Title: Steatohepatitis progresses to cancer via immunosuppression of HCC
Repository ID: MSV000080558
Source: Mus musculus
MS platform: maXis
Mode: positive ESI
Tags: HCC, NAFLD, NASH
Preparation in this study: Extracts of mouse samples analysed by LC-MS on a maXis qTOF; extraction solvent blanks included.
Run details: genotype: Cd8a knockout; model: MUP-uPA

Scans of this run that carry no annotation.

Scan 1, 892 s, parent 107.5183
93.021 100
95.012 49
104.019 34
86.007 32
105.030 32
87.005 19
84.014 18
97.992 14
75.010 13
94.028 11
76.998 10
102.027 10
85.004 9
97.915 9

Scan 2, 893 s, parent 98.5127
96.010 100
87.005 75
77.999 9
90.948 6
86.006 6
97.010 5
89.024 4
87.066 4
95.014 3
88.951 3
77.001 2
77.020 2

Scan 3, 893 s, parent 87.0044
84.015 100
77.002 19
87.004 16
78.015 15

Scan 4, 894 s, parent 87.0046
84.015 100
87.005 57
80.014 54
75.012 20
79.995 18
78.014 17
82.975 14
77.002 11

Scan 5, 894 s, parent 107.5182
86.006 100
93.020 90
95.012 40
84.013 34
102.027 24
87.007 22
105.032 22
96.012 15
75.009 15
103.015 14
82.981 12
77.000 8
97.009 8
104.902 6

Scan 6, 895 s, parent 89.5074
87.004 100
86.006 7
77.999 7

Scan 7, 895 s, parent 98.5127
87.005 100
96.010 60
95.012 10
86.008 10
77.998 9
90.945 8
97.010 7
88.003 3
87.058 2
87.107 2
90.005 2

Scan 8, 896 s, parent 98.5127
87.005 100
96.010 88
78.001 17
86.004 9
88.005 5
88.025 5
95.012 4
88.950 2

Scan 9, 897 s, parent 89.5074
87.004 100
86.008 8
77.999 7

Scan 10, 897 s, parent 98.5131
87.005 100
96.011 33
90.948 10
86.005 6
95.010 5
77.998 4
88.006 3
97.011 2

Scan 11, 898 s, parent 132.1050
86.097 100
113.966 33
90.948 22
112.030 19
97.011 13
108.958 11
90.903 11
99.004 8
106.013 7
110.022 7
96.012 7
100.942 7
115.967 7
121.039 6
98.005 6
108.916 6
78.003 5
107.025 5

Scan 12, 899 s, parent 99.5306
87.005 100
96.010 62
90.949 14
78.001 6
88.024 5
97.007 4
88.005 3
82.997 3
95.016 3
79.021 3

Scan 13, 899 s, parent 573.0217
526.507 100
543.503 32
527.510 29
527.003 24
149.016 18
131.008 15
531.512 12
547.021 12
552.520 11
340.367 11
426.927 11
319.208 10
534.001 10
433.477 10
164.948 10
345.960 10
526.422 10
268.008 9

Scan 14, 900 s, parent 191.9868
164.987 100
146.975 53
162.987 46
155.979 44
90.952 37
143.952 35
135.047 35
149.964 34
145.968 32
134.977 31
100.949 30
150.949 29
177.014 28
108.916 27
141.008 27
83.089 26
150.977 26
149.015 25

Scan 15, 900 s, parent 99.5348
87.005 100
96.010 31
90.948 10
78.000 9
88.023 6
88.005 4
86.006 3
97.029 3
97.012 2
81.938 2

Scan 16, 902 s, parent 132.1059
86.097 100
113.964 18
112.027 16
97.008 11
132.104 9
98.021 8
90.903 7
116.971 6
107.023 6
123.954 6
108.037 5
78.996 5
97.937 5
87.901 5
92.903 5
88.982 5
88.950 4
104.941 4
